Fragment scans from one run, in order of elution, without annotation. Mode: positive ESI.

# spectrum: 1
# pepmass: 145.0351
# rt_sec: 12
pico m/z 60.9871, int. 11
pico m/z 62.9297, int. 7
pico m/z 71.0497, int. 4
pico m/z 75.0266, int. 17
pico m/z 78.9976, int. 15
pico m/z 84.9602, int. 6
pico m/z 93.0371, int. 35
pico m/z 97.0080, int. 35
pico m/z 99.0036, int. 4
pico m/z 99.0445, int. 11
pico m/z 104.0088, int. 3
pico m/z 121.9663, int. 7
pico m/z 122.0194, int. 100
pico m/z 127.0390, int. 3

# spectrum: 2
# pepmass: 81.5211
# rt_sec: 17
pico m/z 51.9522, int. 9
pico m/z 54.0424, int. 6
pico m/z 56.9655, int. 100
pico m/z 79.0548, int. 19

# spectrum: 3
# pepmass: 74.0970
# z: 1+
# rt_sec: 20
pico m/z 56.0502, int. 39
pico m/z 57.0342, int. 12
pico m/z 57.0705, int. 4
pico m/z 74.0970, int. 100

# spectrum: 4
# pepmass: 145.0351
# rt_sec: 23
pico m/z 60.9871, int. 8
pico m/z 62.9297, int. 6
pico m/z 71.0498, int. 3
pico m/z 75.0266, int. 16
pico m/z 78.9976, int. 15
pico m/z 84.9602, int. 4
pico m/z 86.0605, int. 3
pico m/z 93.0371, int. 29
pico m/z 97.0080, int. 31
pico m/z 99.0037, int. 4
pico m/z 99.0445, int. 10
pico m/z 121.9663, int. 7
pico m/z 122.0195, int. 100
pico m/z 127.0392, int. 3

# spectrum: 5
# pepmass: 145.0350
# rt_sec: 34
pico m/z 60.9871, int. 12
pico m/z 62.9297, int. 7
pico m/z 71.0498, int. 5
pico m/z 75.0267, int. 19
pico m/z 78.9976, int. 18
pico m/z 84.9603, int. 4
pico m/z 86.0606, int. 3
pico m/z 93.0371, int. 35
pico m/z 97.0080, int. 34
pico m/z 99.0037, int. 3
pico m/z 99.0445, int. 12
pico m/z 104.0090, int. 3
pico m/z 121.9664, int. 8
pico m/z 122.0195, int. 100

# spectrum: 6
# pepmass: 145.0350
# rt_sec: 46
pico m/z 53.0393, int. 2
pico m/z 60.9871, int. 10
pico m/z 62.9297, int. 6
pico m/z 71.0497, int. 4
pico m/z 75.0266, int. 18
pico m/z 78.9976, int. 16
pico m/z 84.9603, int. 3
pico m/z 93.0371, int. 34
pico m/z 97.0080, int. 33
pico m/z 99.0036, int. 3
pico m/z 99.0445, int. 12
pico m/z 121.9663, int. 9
pico m/z 122.0195, int. 100
pico m/z 127.0390, int. 3

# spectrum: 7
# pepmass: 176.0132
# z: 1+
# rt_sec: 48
pico m/z 60.9872, int. 9
pico m/z 63.0028, int. 6
pico m/z 78.9976, int. 44
pico m/z 81.0010, int. 4
pico m/z 84.9602, int. 3
pico m/z 88.9530, int. 2
pico m/z 97.0080, int. 100
pico m/z 106.9923, int. 37
pico m/z 122.0194, int. 3
pico m/z 125.0027, int. 92
pico m/z 134.0712, int. 3
pico m/z 147.9690, int. 3
pico m/z 158.0028, int. 25
pico m/z 176.0135, int. 14

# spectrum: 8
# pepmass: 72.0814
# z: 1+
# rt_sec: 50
pico m/z 53.0393, int. 1
pico m/z 55.0185, int. 4
pico m/z 55.0549, int. 38
pico m/z 56.0502, int. 1
pico m/z 57.0580, int. 12
pico m/z 72.0814, int. 100

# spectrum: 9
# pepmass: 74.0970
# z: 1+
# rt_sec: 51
pico m/z 56.0501, int. 36
pico m/z 57.0342, int. 12
pico m/z 57.0705, int. 3
pico m/z 59.0372, int. 1
pico m/z 74.0970, int. 100

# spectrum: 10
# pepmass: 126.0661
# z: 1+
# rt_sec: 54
pico m/z 56.9655, int. 19
pico m/z 71.9525, int. 3
pico m/z 80.0500, int. 1
pico m/z 84.0562, int. 3
pico m/z 84.9603, int. 100
pico m/z 85.0514, int. 2
pico m/z 102.9706, int. 15
pico m/z 108.0447, int. 2
pico m/z 120.9811, int. 3
pico m/z 126.0663, int. 3

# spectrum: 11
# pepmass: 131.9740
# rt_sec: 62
pico m/z 56.9655, int. 4
pico m/z 60.9871, int. 17
pico m/z 61.0113, int. 48
pico m/z 68.0500, int. 8
pico m/z 72.9378, int. 7
pico m/z 78.9976, int. 17
pico m/z 80.9932, int. 8
pico m/z 86.0970, int. 5
pico m/z 90.9037, int. 6
pico m/z 94.0367, int. 5
pico m/z 97.0080, int. 33
pico m/z 99.0037, int. 69
pico m/z 105.0451, int. 4
pico m/z 122.0194, int. 100

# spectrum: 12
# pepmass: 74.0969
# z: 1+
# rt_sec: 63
pico m/z 56.0501, int. 34
pico m/z 57.0341, int. 11
pico m/z 57.0705, int. 4
pico m/z 74.0970, int. 100

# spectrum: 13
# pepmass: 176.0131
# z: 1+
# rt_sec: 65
pico m/z 56.9655, int. 3
pico m/z 60.9871, int. 8
pico m/z 63.0028, int. 4
pico m/z 78.9976, int. 35
pico m/z 81.0011, int. 3
pico m/z 88.9530, int. 4
pico m/z 97.0080, int. 90
pico m/z 106.9923, int. 35
pico m/z 122.0195, int. 3
pico m/z 125.0027, int. 100
pico m/z 130.0170, int. 3
pico m/z 147.9692, int. 3
pico m/z 158.0028, int. 24
pico m/z 176.0134, int. 14

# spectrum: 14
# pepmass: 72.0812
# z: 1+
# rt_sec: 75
pico m/z 53.0393, int. 1
pico m/z 55.0185, int. 5
pico m/z 55.0549, int. 39
pico m/z 56.0502, int. 1
pico m/z 57.0580, int. 13
pico m/z 72.0814, int. 100

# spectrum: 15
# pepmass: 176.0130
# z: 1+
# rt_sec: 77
pico m/z 60.9871, int. 6
pico m/z 78.9976, int. 34
pico m/z 81.0010, int. 2
pico m/z 97.0080, int. 100
pico m/z 102.0222, int. 2
pico m/z 106.9922, int. 34
pico m/z 120.0237, int. 2
pico m/z 122.0194, int. 4
pico m/z 125.0027, int. 94
pico m/z 130.0170, int. 2
pico m/z 134.0714, int. 3
pico m/z 147.9690, int. 3
pico m/z 158.0029, int. 24
pico m/z 176.0133, int. 16

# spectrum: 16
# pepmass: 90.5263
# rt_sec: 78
pico m/z 56.9655, int. 100
pico m/z 70.0132, int. 5
pico m/z 79.0184, int. 11

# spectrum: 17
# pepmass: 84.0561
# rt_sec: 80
pico m/z 55.0548, int. 1
pico m/z 56.0502, int. 10
pico m/z 67.0298, int. 1
pico m/z 84.0561, int. 100

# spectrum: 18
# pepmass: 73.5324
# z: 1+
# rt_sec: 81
pico m/z 51.0580, int. 100
pico m/z 55.0549, int. 24
pico m/z 56.0501, int. 20
pico m/z 58.0658, int. 52
pico m/z 65.0735, int. 3
pico m/z 67.0548, int. 4
pico m/z 68.0501, int. 5
pico m/z 70.0657, int. 16

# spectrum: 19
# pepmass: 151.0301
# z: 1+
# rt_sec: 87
pico m/z 68.9828, int. 35
pico m/z 69.9836, int. 100
pico m/z 82.0143, int. 18
pico m/z 83.0152, int. 67
pico m/z 83.0175, int. 10
pico m/z 86.9932, int. 25
pico m/z 87.9940, int. 61
pico m/z 100.0247, int. 14
pico m/z 101.0256, int. 49
pico m/z 106.0044, int. 14
pico m/z 110.0090, int. 7
pico m/z 111.0098, int. 38
pico m/z 128.0194, int. 16
pico m/z 129.0200, int. 75

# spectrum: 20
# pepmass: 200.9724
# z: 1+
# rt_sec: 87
pico m/z 56.9655, int. 26
pico m/z 84.9602, int. 100
pico m/z 102.9706, int. 11
pico m/z 113.9865, int. 8
pico m/z 116.9885, int. 8
pico m/z 131.9969, int. 10
pico m/z 134.9990, int. 32
pico m/z 153.0094, int. 11
pico m/z 155.0127, int. 7
pico m/z 162.9937, int. 37
pico m/z 173.0234, int. 8
pico m/z 183.0077, int. 11
pico m/z 190.9886, int. 17
pico m/z 200.9729, int. 9

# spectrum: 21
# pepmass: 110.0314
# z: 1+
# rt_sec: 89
pico m/z 56.9654, int. 4
pico m/z 68.9828, int. 100
pico m/z 82.0143, int. 33
pico m/z 86.9932, int. 73
pico m/z 87.0159, int. 2
pico m/z 100.0247, int. 30
pico m/z 105.0036, int. 22

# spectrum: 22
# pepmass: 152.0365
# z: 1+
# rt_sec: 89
pico m/z 69.9835, int. 4
pico m/z 70.9803, int. 100
pico m/z 82.0143, int. 2
pico m/z 83.0152, int. 2
pico m/z 84.0119, int. 66
pico m/z 87.9941, int. 2
pico m/z 88.9908, int. 64
pico m/z 100.0248, int. 2
pico m/z 102.0223, int. 50
pico m/z 107.0012, int. 17
pico m/z 112.0065, int. 37
pico m/z 120.0327, int. 5
pico m/z 130.0170, int. 86
pico m/z 148.0273, int. 5

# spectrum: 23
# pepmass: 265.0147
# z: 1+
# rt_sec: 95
pico m/z 68.9827, int. 2
pico m/z 84.9602, int. 2
pico m/z 98.9781, int. 14
pico m/z 116.9885, int. 26
pico m/z 126.9727, int. 6
pico m/z 134.9989, int. 29
pico m/z 144.9832, int. 18
pico m/z 153.0094, int. 3
pico m/z 154.9674, int. 2
pico m/z 162.9937, int. 40
pico m/z 172.9780, int. 10
pico m/z 190.9885, int. 39
pico m/z 200.9729, int. 26
pico m/z 218.9834, int. 100

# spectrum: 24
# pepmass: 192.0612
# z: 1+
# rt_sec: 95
pico m/z 68.9828, int. 52
pico m/z 82.0143, int. 37
pico m/z 84.9602, int. 3
pico m/z 86.9562, int. 2
pico m/z 86.9932, int. 31
pico m/z 100.0247, int. 30
pico m/z 104.9081, int. 2
pico m/z 105.0036, int. 11
pico m/z 110.0089, int. 30
pico m/z 118.0350, int. 3
pico m/z 128.0193, int. 100
pico m/z 132.9027, int. 7
pico m/z 146.0297, int. 9
pico m/z 151.0353, int. 1

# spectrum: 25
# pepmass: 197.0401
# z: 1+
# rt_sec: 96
pico m/z 56.9654, int. 3
pico m/z 68.9828, int. 36
pico m/z 82.0143, int. 25
pico m/z 84.9602, int. 3
pico m/z 86.9932, int. 35
pico m/z 100.0247, int. 29
pico m/z 105.0036, int. 14
pico m/z 110.0089, int. 23
pico m/z 118.0351, int. 4
pico m/z 128.0194, int. 100
pico m/z 146.0298, int. 11
pico m/z 151.0351, int. 2
pico m/z 155.9968, int. 2
pico m/z 169.0284, int. 1

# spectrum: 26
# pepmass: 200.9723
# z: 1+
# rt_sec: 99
pico m/z 56.9654, int. 24
pico m/z 84.9602, int. 100
pico m/z 102.9706, int. 16
pico m/z 116.9885, int. 8
pico m/z 131.9968, int. 13
pico m/z 134.9989, int. 34
pico m/z 150.0073, int. 9
pico m/z 153.0094, int. 11
pico m/z 162.9937, int. 34
pico m/z 173.0234, int. 9
pico m/z 174.0072, int. 8
pico m/z 183.0076, int. 10
pico m/z 190.9886, int. 20
pico m/z 200.9729, int. 11

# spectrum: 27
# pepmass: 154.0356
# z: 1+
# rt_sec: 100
pico m/z 56.9654, int. 19
pico m/z 70.9803, int. 48
pico m/z 84.0118, int. 19
pico m/z 88.9907, int. 86
pico m/z 89.9940, int. 15
pico m/z 102.0223, int. 77
pico m/z 103.0256, int. 41
pico m/z 107.0011, int. 92
pico m/z 108.0045, int. 20
pico m/z 120.0326, int. 23
pico m/z 121.0360, int. 12
pico m/z 130.0169, int. 74
pico m/z 131.0203, int. 100
pico m/z 149.0307, int. 17

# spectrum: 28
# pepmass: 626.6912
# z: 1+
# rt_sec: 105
pico m/z 122.9247, int. 99
pico m/z 206.8857, int. 100
pico m/z 222.9881, int. 2
pico m/z 290.8469, int. 11

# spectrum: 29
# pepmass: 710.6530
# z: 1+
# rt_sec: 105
pico m/z 122.9247, int. 90
pico m/z 206.8857, int. 100
pico m/z 222.9881, int. 1
pico m/z 290.8468, int. 19

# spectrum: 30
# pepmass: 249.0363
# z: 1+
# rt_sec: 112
pico m/z 82.9983, int. 9
pico m/z 86.9932, int. 7
pico m/z 101.0087, int. 93
pico m/z 113.0086, int. 13
pico m/z 119.0191, int. 100
pico m/z 129.0034, int. 55
pico m/z 131.0190, int. 21
pico m/z 143.0189, int. 54
pico m/z 147.0138, int. 85
pico m/z 155.0189, int. 10
pico m/z 159.0139, int. 10
pico m/z 161.0295, int. 29
pico m/z 173.0293, int. 8
pico m/z 189.0243, int. 58

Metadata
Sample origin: Arabidopsis thaliana
MS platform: Q Exactive
Study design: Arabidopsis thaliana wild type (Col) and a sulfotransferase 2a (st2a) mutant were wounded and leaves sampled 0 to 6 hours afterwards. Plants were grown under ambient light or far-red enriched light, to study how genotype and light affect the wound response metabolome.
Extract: methanol-water (1:1)
Genotype: wild type (Col)
Material: leaves
Time: 0 h after wounding
Setting: far-red enriched light
Method: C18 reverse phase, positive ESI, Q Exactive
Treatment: wounding
Title: Athaliana WT mutant 0-6h positive mode
MassIVE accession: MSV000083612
